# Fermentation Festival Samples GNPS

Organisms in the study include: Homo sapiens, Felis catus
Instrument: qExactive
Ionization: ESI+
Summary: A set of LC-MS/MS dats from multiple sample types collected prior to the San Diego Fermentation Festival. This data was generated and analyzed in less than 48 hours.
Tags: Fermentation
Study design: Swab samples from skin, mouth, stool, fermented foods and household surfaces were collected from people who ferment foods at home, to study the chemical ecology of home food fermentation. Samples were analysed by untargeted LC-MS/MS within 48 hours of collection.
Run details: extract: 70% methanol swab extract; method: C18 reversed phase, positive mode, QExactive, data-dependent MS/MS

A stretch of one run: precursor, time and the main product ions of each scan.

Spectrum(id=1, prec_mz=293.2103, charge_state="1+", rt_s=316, moz=[105.0702, 107.0859, 109.1015, 119.0857, 121.1012, 125.0962, 131.0857, 133.1012, 145.1011, 147.1167, 149.0959, 151.1117, 163.1116, 177.1271, 179.1428, 247.2049, 275.2000, 293.2097], i=[21.7, 36.2, 24.9, 23.3, 25.3, 38.3, 20.8, 29.0, 19.1, 23.9, 79.2, 40.7, 26.6, 20.1, 77.3, 19.8, 60.6, 100.0])

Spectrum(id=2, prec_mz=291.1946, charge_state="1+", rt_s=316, moz=[107.0858, 109.1014, 125.0962, 135.0804, 147.1169, 151.1115, 153.0907, 165.0909, 165.1271, 171.1012, 177.1272, 179.1065, 193.1221, 205.1583, 245.1896, 263.1999, 273.1846, 291.1945], i=[22.2, 17.2, 11.1, 9.6, 4.3, 12.5, 4.9, 100.0, 4.1, 9.7, 6.3, 28.4, 23.2, 5.7, 24.2, 9.1, 4.5, 20.6])

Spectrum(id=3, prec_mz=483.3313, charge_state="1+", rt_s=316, moz=[109.0650, 125.0962, 135.1170, 155.0105, 189.1111, 277.2154, 311.2568, 321.2429, 383.2939, 401.3043, 411.2878, 419.3147, 429.2993, 447.3093, 465.3181], i=[72.7, 12.5, 5.2, 6.8, 10.6, 8.6, 38.8, 13.5, 14.3, 77.1, 13.9, 67.8, 100.0, 58.4, 14.1])

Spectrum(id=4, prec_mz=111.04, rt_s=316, moz=[106.0151], i=[100.0])

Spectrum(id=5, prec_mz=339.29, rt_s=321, moz=[107.0858, 109.1014, 111.0806, 111.1171, 121.1012, 123.1169, 125.0959, 135.1166, 137.1325, 139.1120, 149.1322, 153.1273, 163.1479, 177.1633, 247.2408, 265.2520, 321.2421, 339.2889], i=[30.2, 48.0, 15.3, 21.5, 60.2, 19.5, 10.1, 51.1, 7.0, 10.7, 24.2, 8.1, 8.8, 7.4, 12.0, 8.9, 7.4, 100.0])

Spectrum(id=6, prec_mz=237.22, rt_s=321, moz=[107.0857, 109.1013, 111.0806, 111.1172, 113.0962, 121.1012, 123.1168, 125.0961, 135.1167, 137.1323, 139.1113, 149.1324, 163.1475, 173.1007, 177.1635, 219.1376, 219.2104, 237.2209], i=[34.1, 45.0, 10.6, 11.8, 7.9, 61.8, 38.0, 10.7, 66.6, 19.0, 8.3, 56.3, 27.9, 10.2, 11.9, 10.4, 100.0, 97.9])

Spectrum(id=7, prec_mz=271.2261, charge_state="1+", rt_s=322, moz=[109.1014, 111.1171, 113.0960, 119.0855, 121.1014, 123.1169, 133.1012, 135.1168, 137.1324, 147.1166, 151.1479, 161.1320, 175.1479, 207.2108, 217.1946, 225.2193, 235.2044, 271.2267], i=[100.0, 62.8, 24.7, 29.6, 46.6, 81.5, 44.4, 80.6, 52.3, 55.6, 28.1, 53.8, 25.2, 33.3, 76.6, 28.3, 29.9, 41.6])

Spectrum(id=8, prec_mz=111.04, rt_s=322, moz=[105.0455], i=[100.0])

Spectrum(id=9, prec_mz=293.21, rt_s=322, moz=[105.0702, 107.0857, 109.1016, 119.0858, 121.1011, 123.0806, 125.0595, 131.0855, 133.1013, 135.0804, 147.1165, 149.0957, 151.1117, 159.1164, 177.1268, 247.2052, 275.2001, 293.2087], i=[7.7, 9.8, 7.4, 6.7, 6.8, 9.3, 6.3, 6.5, 7.3, 6.3, 7.6, 9.5, 9.4, 6.6, 6.3, 12.5, 17.7, 100.0])

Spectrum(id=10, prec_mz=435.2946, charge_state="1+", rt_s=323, moz=[101.0963, 107.0705, 111.0443, 145.1221, 155.0701, 157.0857, 163.1326, 173.0806, 217.1068, 261.1328, 317.1955], i=[7.1, 18.8, 17.0, 26.8, 100.0, 16.3, 44.2, 18.0, 14.2, 7.8, 5.6])

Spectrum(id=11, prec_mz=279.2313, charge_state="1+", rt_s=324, moz=[107.0854, 109.1013, 121.1012, 123.1169, 131.0855, 133.1010, 135.1168, 137.1322, 149.0233, 149.0959, 149.1323, 151.1478, 159.1164, 163.1476, 173.1322, 177.1274, 209.1534, 279.2308], i=[29.4, 100.0, 27.7, 55.1, 17.3, 8.4, 22.9, 43.9, 20.4, 9.7, 20.0, 8.3, 9.4, 9.2, 34.0, 8.7, 9.3, 32.9])

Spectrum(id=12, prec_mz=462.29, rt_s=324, moz=[339.2863, 401.2421, 419.2525], i=[14.2, 13.8, 100.0])

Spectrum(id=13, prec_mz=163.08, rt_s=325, moz=[105.0338, 139.9819], i=[100.0, 14.2])

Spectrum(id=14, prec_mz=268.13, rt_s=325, moz=[170.9137, 188.9243, 195.9460, 213.9559, 226.9399, 244.9503], i=[14.4, 36.3, 5.0, 30.2, 100.0, 36.1])

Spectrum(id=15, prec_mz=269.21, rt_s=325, moz=[107.0857, 109.1014, 111.0806, 119.0858, 121.1013, 123.1169, 133.1013, 135.1167, 145.1011, 149.1322, 159.1164, 163.1479, 188.9254, 205.1948, 215.1787, 226.9400, 233.1902, 251.2008], i=[36.7, 33.5, 12.0, 6.4, 100.0, 31.7, 12.2, 84.2, 6.5, 24.8, 6.7, 13.0, 6.2, 62.2, 29.5, 16.0, 16.5, 7.2])

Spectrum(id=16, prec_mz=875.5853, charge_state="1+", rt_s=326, moz=[155.0101, 266.2837, 284.2941, 364.2603, 420.2865, 438.2970], i=[6.2, 100.0, 50.0, 10.4, 25.2, 16.9])

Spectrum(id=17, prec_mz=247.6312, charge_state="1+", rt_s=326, moz=[124.0869, 136.9307, 154.9409, 172.9526, 188.9243, 190.9622, 226.9402], i=[100.0, 8.3, 12.9, 51.1, 27.8, 7.9, 24.4])

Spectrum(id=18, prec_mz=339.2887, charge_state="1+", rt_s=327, moz=[107.0857, 109.1015, 111.0806, 111.1171, 121.1013, 123.1173, 125.0963, 133.1011, 135.1166, 137.1325, 139.1118, 149.1322, 153.1276, 163.1477, 177.1637, 247.2425, 265.2520, 339.2895], i=[27.5, 37.1, 11.0, 16.7, 47.3, 12.0, 7.2, 2.9, 42.4, 7.8, 6.9, 18.2, 6.0, 6.2, 3.0, 6.0, 6.7, 100.0])

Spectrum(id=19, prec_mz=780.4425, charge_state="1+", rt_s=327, moz=[155.0102, 266.2838, 284.2942, 364.2605, 420.2865, 438.2970], i=[5.6, 100.0, 42.2, 8.8, 14.9, 7.5])

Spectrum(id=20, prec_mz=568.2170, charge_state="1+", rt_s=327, moz=[105.0337, 149.0595, 193.0857], i=[13.3, 100.0, 13.4])

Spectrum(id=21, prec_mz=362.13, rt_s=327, moz=[105.0337, 106.0370, 163.0751, 164.0785, 165.0808, 179.0012, 197.0117, 215.0223, 341.0688], i=[100.0, 9.1, 50.3, 19.3, 12.5, 6.8, 16.5, 4.5, 4.1])

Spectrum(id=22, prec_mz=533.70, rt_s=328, moz=[105.0338, 106.0371, 163.0751, 164.0785, 197.0119, 209.0644, 215.0223, 240.0902, 295.0850, 301.1085, 341.0689, 381.1003, 382.1035, 399.1109, 400.1140, 503.1370, 504.1404, 521.1479], i=[100.0, 7.4, 65.1, 7.6, 12.5, 4.3, 3.2, 3.7, 4.1, 6.2, 4.3, 31.8, 7.8, 15.2, 3.7, 67.0, 22.8, 4.0])

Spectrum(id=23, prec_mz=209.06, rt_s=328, moz=[105.0337, 107.0856, 179.0006, 197.0119], i=[100.0, 4.1, 17.9, 64.6])

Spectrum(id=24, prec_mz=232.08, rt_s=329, moz=[105.0337, 163.0751, 179.0011, 197.0118, 215.0223], i=[100.0, 3.9, 12.0, 61.8, 22.4])

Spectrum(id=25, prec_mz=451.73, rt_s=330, moz=[104.1073, 105.0337, 124.9997, 163.0750, 181.0259, 184.0730, 197.0117, 198.9673, 215.0226, 240.0990, 261.0232, 295.0845, 321.2093, 339.2202, 344.0559, 362.0668, 383.0570, 399.1117], i=[100.0, 51.9, 5.5, 37.6, 5.4, 13.9, 17.9, 4.9, 5.1, 17.2, 15.3, 5.9, 11.1, 21.4, 9.1, 7.5, 7.0, 10.2])

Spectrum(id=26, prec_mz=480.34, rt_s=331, moz=[104.1073, 124.9998, 181.0258, 184.0731, 240.0991, 308.2943, 339.2889, 480.3446], i=[100.0, 19.9, 23.9, 40.1, 23.5, 30.6, 20.7, 38.2])

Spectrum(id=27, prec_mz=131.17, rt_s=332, moz=[107.9508, 113.9638, 114.9652, 115.9642, 116.9720], i=[7.8, 80.9, 10.9, 100.0, 23.2])

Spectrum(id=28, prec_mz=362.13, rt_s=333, moz=[105.0337, 106.0371, 107.0391, 163.0751, 164.0785, 165.0809, 179.0011, 197.0118, 215.0223, 301.0379, 319.0486], i=[100.0, 14.1, 3.3, 66.5, 36.0, 24.8, 5.6, 14.7, 3.5, 5.7, 5.7])

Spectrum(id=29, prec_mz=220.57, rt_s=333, moz=[105.0337, 163.0750, 179.0011, 197.0118, 215.0222], i=[100.0, 20.0, 7.8, 37.9, 12.8])

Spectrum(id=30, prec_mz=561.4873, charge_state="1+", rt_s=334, moz=[109.1013, 119.0856, 121.1012, 123.1169, 135.1167, 137.1324, 159.1167, 293.2473, 307.2624, 321.2784, 413.3395, 419.3873, 431.3963, 433.4038, 449.3622, 525.4651, 543.4764, 561.4866], i=[43.6, 18.8, 23.8, 26.5, 22.4, 17.1, 17.5, 28.1, 33.4, 28.1, 19.5, 25.7, 20.5, 23.8, 19.5, 27.7, 45.3, 100.0])

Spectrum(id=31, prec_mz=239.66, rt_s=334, moz=[105.0338, 140.0962, 151.0888, 154.1120, 157.0883, 165.1040, 199.0640, 203.1131, 204.1187, 211.1289, 217.0734, 218.1344, 225.1444], i=[5.6, 4.0, 5.7, 15.5, 4.1, 48.6, 3.3, 5.6, 5.2, 4.9, 3.3, 100.0, 92.2])

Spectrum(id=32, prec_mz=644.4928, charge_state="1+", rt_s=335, moz=[111.1170, 117.0910, 131.0700, 133.0858, 177.1119], i=[7.3, 11.5, 4.3, 100.0, 19.8])

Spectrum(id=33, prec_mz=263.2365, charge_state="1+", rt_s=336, moz=[105.0701, 107.0857, 109.1013, 119.0855, 121.1012, 123.1168, 133.1010, 135.1166, 137.1322, 147.1166, 149.1322, 161.1321, 163.1478, 165.1635, 175.1479, 189.1635, 245.2259, 263.2363], i=[15.2, 20.0, 57.1, 21.5, 28.9, 34.6, 34.6, 26.1, 12.5, 31.0, 24.6, 29.5, 21.8, 17.8, 21.0, 11.6, 100.0, 100.0])

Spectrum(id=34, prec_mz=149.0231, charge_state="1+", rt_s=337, moz=[105.0337, 111.0442, 121.0284, 149.0231], i=[14.1, 1.3, 16.3, 100.0])

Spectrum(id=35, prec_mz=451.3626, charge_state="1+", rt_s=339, moz=[111.1170, 117.0912, 133.0858, 151.0964, 177.1118, 195.1217], i=[8.4, 4.8, 100.0, 3.1, 16.3, 4.0])

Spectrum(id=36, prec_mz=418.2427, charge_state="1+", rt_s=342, moz=[123.0076, 141.0180, 159.0285, 169.0128, 187.0234, 197.0079, 197.0804, 215.0182, 225.0751, 243.0857, 271.0805], i=[9.8, 41.8, 48.1, 67.2, 100.0, 3.0, 3.6, 34.4, 9.4, 8.0, 6.3])

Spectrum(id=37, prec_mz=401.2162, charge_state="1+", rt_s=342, moz=[123.0076, 141.0180, 159.0285, 169.0128, 187.0234, 197.0077, 197.0802, 215.0181, 225.0751], i=[25.1, 88.8, 68.7, 98.8, 100.0, 3.3, 4.0, 14.8, 3.6])

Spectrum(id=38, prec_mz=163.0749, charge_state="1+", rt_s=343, moz=[105.0337, 139.9820, 163.0751], i=[100.0, 13.4, 39.0])

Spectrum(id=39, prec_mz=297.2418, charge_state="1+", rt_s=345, moz=[107.0858, 109.1014, 119.0858, 121.1013, 123.1169, 127.1117, 135.1167, 137.1323, 139.1116, 149.1323, 153.1271, 155.1427, 169.1221, 173.1321, 183.1375, 251.2363, 261.2208, 279.2312], i=[6.5, 32.9, 3.4, 8.3, 17.9, 11.9, 10.9, 5.3, 3.6, 4.7, 6.0, 10.1, 100.0, 5.0, 6.3, 3.6, 4.2, 13.2])

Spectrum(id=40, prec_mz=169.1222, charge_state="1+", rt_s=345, moz=[105.0700, 107.0858, 109.0652, 109.1014, 113.0598, 123.0800, 123.1166, 127.0756, 133.1016, 151.1118, 169.1221], i=[2.2, 13.2, 1.0, 3.8, 18.9, 0.7, 4.5, 4.3, 2.4, 4.7, 100.0])

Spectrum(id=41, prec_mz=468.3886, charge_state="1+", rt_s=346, moz=[111.1170, 113.1326, 117.0912, 133.0858, 169.1950, 177.1119, 195.1227, 239.1486, 283.1744], i=[4.7, 3.4, 3.8, 100.0, 3.5, 24.3, 4.4, 5.4, 10.3])

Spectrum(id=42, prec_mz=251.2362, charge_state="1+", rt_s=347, moz=[107.0859, 109.1014, 121.1012, 123.1170, 135.1167, 141.1272, 151.1479, 169.1584, 183.1743, 233.2260, 251.2365], i=[5.9, 40.1, 16.8, 8.0, 10.7, 11.2, 10.1, 100.0, 4.6, 4.9, 41.3])

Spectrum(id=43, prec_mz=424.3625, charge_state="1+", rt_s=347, moz=[111.1172, 113.1327, 133.0859, 151.0966, 177.1118, 195.1232, 239.1484], i=[4.4, 3.6, 100.0, 7.4, 17.2, 6.3, 23.8])

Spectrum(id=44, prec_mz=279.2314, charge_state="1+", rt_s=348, moz=[107.0857, 109.1014, 121.1012, 123.1169, 131.0854, 133.1010, 135.0803, 135.1167, 137.1321, 149.0959, 149.1322, 153.1272, 183.1377, 233.2261, 243.2097, 251.2367, 261.2210, 279.2313], i=[54.4, 47.7, 55.0, 21.4, 14.4, 10.5, 11.5, 59.6, 12.9, 14.6, 17.3, 100.0, 39.5, 13.4, 10.2, 10.0, 19.3, 28.7])

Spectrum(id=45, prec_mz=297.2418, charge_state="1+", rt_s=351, moz=[107.0859, 109.1014, 121.1012, 123.1169, 125.0960, 135.1167, 137.1324, 149.1323, 151.1476, 153.1273, 163.1479, 167.1428, 183.1379, 233.2261, 243.2101, 251.2363, 261.2216, 279.2313], i=[59.5, 38.6, 100.0, 21.1, 9.9, 95.9, 21.3, 37.0, 11.3, 34.0, 19.3, 40.9, 37.7, 64.4, 22.3, 11.8, 22.8, 17.7])

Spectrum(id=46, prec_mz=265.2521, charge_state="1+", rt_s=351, moz=[107.0857, 109.1014, 111.0805, 111.1170, 121.1012, 123.1169, 125.1324, 135.1167, 137.1322, 139.1116, 149.1323, 151.1480, 163.1478, 165.1637, 177.1638, 191.1792, 247.2415, 265.2521], i=[28.3, 50.7, 10.7, 31.5, 64.7, 27.6, 7.4, 69.5, 14.1, 6.4, 47.9, 13.7, 26.8, 12.3, 20.9, 15.0, 77.2, 100.0])

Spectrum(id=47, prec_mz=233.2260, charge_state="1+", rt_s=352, moz=[107.0858, 109.1015, 121.1013, 123.1165, 135.1167, 137.1325, 149.1323, 151.1480, 163.1482, 165.1637, 177.1628, 191.1792, 233.2260], i=[22.6, 19.8, 100.0, 6.2, 93.9, 10.1, 29.6, 15.3, 7.3, 4.3, 5.3, 6.4, 78.9])

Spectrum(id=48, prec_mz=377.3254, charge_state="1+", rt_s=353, moz=[107.0703, 111.1171, 113.1324, 133.0859, 151.0964, 177.1120, 195.1225], i=[7.5, 5.0, 3.6, 100.0, 18.3, 14.8, 46.8])

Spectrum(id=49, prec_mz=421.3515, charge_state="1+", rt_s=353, moz=[111.1171, 133.0858, 151.0963, 177.1119, 195.1225, 239.1486, 339.2205], i=[5.0, 100.0, 5.9, 12.7, 6.2, 10.7, 3.2])

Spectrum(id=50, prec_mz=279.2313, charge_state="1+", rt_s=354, moz=[107.0859, 109.1013, 121.1013, 123.1168, 131.0857, 135.1168, 137.1325, 145.1015, 149.0232, 149.1324, 151.1484, 153.1272, 163.1479, 167.1430, 233.2262, 243.2103, 261.2220, 279.2319], i=[69.2, 34.4, 100.0, 15.1, 9.9, 74.8, 13.8, 10.3, 37.0, 34.4, 12.5, 9.9, 10.7, 20.3, 36.4, 17.7, 15.5, 10.1])

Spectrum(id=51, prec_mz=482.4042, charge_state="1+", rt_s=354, moz=[111.1171, 117.0913, 133.0859, 177.1120, 195.1225, 239.1485, 283.1746], i=[4.9, 3.8, 100.0, 23.0, 5.2, 5.4, 10.7])

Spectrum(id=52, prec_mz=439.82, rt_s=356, moz=[111.1170, 133.0859, 134.0892, 151.0964, 177.1120, 178.1155, 195.1223, 196.1258, 239.1485, 240.1517], i=[3.7, 100.0, 30.1, 6.1, 14.6, 6.6, 4.8, 3.1, 16.3, 13.8])

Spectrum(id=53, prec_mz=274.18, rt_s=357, moz=[139.0511, 154.9412, 161.0645, 163.0276, 172.9520, 182.0696, 183.0777, 189.0432, 207.0537, 233.0695, 251.0802, 252.1665, 274.1792], i=[1.0, 1.4, 5.5, 1.1, 1.8, 1.1, 16.1, 0.9, 2.1, 3.6, 1.9, 2.5, 100.0])

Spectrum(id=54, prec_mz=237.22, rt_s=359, moz=[107.0858, 109.1014, 111.0805, 111.1170, 121.1013, 123.1169, 125.0960, 135.1167, 137.1322, 139.1115, 141.1269, 149.1322, 151.1480, 153.1268, 163.1479, 177.1633, 219.2104, 237.2208], i=[26.9, 31.8, 15.4, 15.3, 87.6, 31.2, 6.7, 75.9, 24.8, 6.6, 4.2, 35.4, 4.5, 6.6, 16.4, 5.4, 67.4, 100.0])

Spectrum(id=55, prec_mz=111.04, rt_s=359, moz=[103.0660], i=[100.0])

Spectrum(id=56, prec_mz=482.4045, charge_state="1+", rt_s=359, moz=[111.1171, 117.0911, 133.0859, 177.1121, 195.1224, 239.1486, 283.1743], i=[4.7, 4.1, 100.0, 21.8, 4.1, 3.7, 11.2])

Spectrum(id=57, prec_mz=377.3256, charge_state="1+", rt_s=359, moz=[107.0706, 111.1171, 133.0858, 151.0964, 177.1119, 195.1224], i=[8.5, 4.2, 100.0, 15.7, 12.7, 38.9])

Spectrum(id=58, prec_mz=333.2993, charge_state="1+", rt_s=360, moz=[107.0705, 111.1173, 133.0858, 151.0963], i=[14.4, 4.2, 79.5, 100.0])

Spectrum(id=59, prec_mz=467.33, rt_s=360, moz=[133.0857, 134.0894, 155.0101, 294.3151, 295.3184, 312.3253, 313.3289, 393.2952, 449.3205, 467.3347], i=[8.3, 4.2, 4.4, 16.4, 100.0, 5.2, 34.9, 7.9, 7.7, 4.1])

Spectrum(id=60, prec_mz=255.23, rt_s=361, moz=[107.0858, 109.1014, 111.0806, 111.1170, 115.0755, 121.1011, 123.1169, 125.0960, 135.1167, 139.1116, 149.1324, 153.1272, 163.1481, 167.1427, 177.1635, 181.1586, 219.2102, 237.2211], i=[61.5, 49.3, 30.4, 30.1, 15.2, 70.4, 33.2, 36.4, 93.4, 40.1, 100.0, 30.2, 55.7, 18.7, 23.5, 14.5, 65.5, 18.4])

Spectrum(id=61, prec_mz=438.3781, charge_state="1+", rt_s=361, moz=[111.1170, 133.0858, 151.0963, 177.1120, 195.1226, 239.1485], i=[3.7, 100.0, 7.0, 15.0, 6.2, 26.0])

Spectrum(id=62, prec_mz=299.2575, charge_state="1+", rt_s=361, moz=[107.0857, 109.1014, 111.1170, 119.0856, 121.1013, 123.1169, 133.1012, 135.1167, 137.1322, 141.1272, 147.1167, 151.1117, 161.1322, 163.1476, 175.1480, 245.2261, 253.2523, 263.2370], i=[28.6, 42.1, 25.7, 12.7, 16.7, 54.5, 22.3, 9.5, 10.6, 100.0, 17.5, 9.1, 12.8, 8.7, 10.4, 25.6, 14.9, 10.3])

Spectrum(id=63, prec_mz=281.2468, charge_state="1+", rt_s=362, moz=[105.0701, 107.0857, 109.1013, 111.1170, 119.0856, 121.1012, 123.1168, 133.1011, 135.1167, 137.0961, 137.1322, 141.1272, 147.1165, 149.1324, 161.1323, 163.1478, 175.1478, 245.2257], i=[23.9, 67.2, 87.2, 28.4, 38.9, 33.4, 93.2, 53.1, 20.7, 10.5, 13.7, 100.0, 29.3, 13.5, 24.4, 12.2, 14.2, 21.5])

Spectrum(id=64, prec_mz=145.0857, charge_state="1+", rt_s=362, moz=[103.9559, 121.9663, 122.0194], i=[30.0, 100.0, 28.1])

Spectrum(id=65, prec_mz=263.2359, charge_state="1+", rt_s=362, moz=[105.0701, 107.0857, 109.1014, 119.0856, 121.1012, 123.1169, 133.1011, 135.1170, 137.1321, 141.1268, 147.1167, 149.1323, 161.1323, 163.1480, 175.1477, 189.1637, 245.2260, 263.2365], i=[16.2, 28.1, 49.4, 24.4, 30.9, 34.9, 38.0, 23.2, 12.2, 13.9, 33.3, 19.0, 25.7, 19.2, 22.5, 14.7, 100.0, 92.3])

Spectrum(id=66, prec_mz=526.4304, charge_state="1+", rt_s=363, moz=[106.0505, 111.1170, 117.0911, 133.0858, 155.0103, 177.1118, 283.1750, 327.2018, 341.3044], i=[3.0, 3.8, 4.6, 100.0, 6.5, 22.2, 3.1, 3.6, 24.0])

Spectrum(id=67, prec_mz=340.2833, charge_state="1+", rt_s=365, moz=[109.1015, 111.1171, 121.1012, 123.1168, 133.1010, 142.1590, 147.1165, 149.1322, 161.1323, 163.1480, 172.1329, 175.1479, 245.2258, 263.2365, 280.2629, 298.2735, 322.2738, 340.2840], i=[8.6, 6.7, 5.2, 5.0, 7.3, 12.1, 6.9, 4.8, 6.0, 4.6, 5.0, 4.3, 10.2, 16.7, 32.3, 84.4, 11.7, 100.0])

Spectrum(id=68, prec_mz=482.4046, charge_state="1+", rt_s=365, moz=[111.1169, 133.0858, 177.1119, 195.1229, 239.1489, 283.1747], i=[3.3, 100.0, 23.5, 5.0, 4.6, 11.4])

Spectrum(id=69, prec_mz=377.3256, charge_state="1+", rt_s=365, moz=[107.0705, 133.0859, 151.0962, 177.1122, 195.1224], i=[11.3, 100.0, 18.9, 12.8, 40.3])

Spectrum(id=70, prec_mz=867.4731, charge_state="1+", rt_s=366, moz=[179.0675, 259.0336, 315.0960, 333.1066, 343.1635, 371.1586, 389.1691, 445.2318], i=[4.1, 7.6, 16.5, 4.6, 4.8, 5.9, 24.0, 100.0])

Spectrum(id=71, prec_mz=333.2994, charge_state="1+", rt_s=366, moz=[107.0707, 121.1012, 133.0858, 135.1170, 151.0964], i=[15.0, 3.4, 65.3, 6.8, 100.0])

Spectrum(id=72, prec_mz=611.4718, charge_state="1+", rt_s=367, moz=[111.1170, 117.0912, 131.0697, 133.0859, 177.1120], i=[3.4, 11.2, 3.2, 100.0, 15.8])

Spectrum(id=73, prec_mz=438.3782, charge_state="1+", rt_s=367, moz=[133.0858, 151.0966, 177.1119, 195.1227, 239.1486], i=[100.0, 7.2, 14.8, 7.3, 30.2])

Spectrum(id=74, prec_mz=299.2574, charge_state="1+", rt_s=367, moz=[107.0858, 109.1014, 111.1170, 119.0856, 121.1011, 123.1168, 133.1011, 135.1168, 137.1323, 147.1166, 149.1324, 151.1116, 155.1430, 161.1322, 163.1479, 175.1479, 245.2260, 263.2369], i=[35.1, 100.0, 62.7, 40.8, 39.7, 48.9, 68.9, 35.3, 28.0, 52.5, 37.5, 23.2, 27.1, 46.6, 26.8, 36.5, 74.6, 42.4])
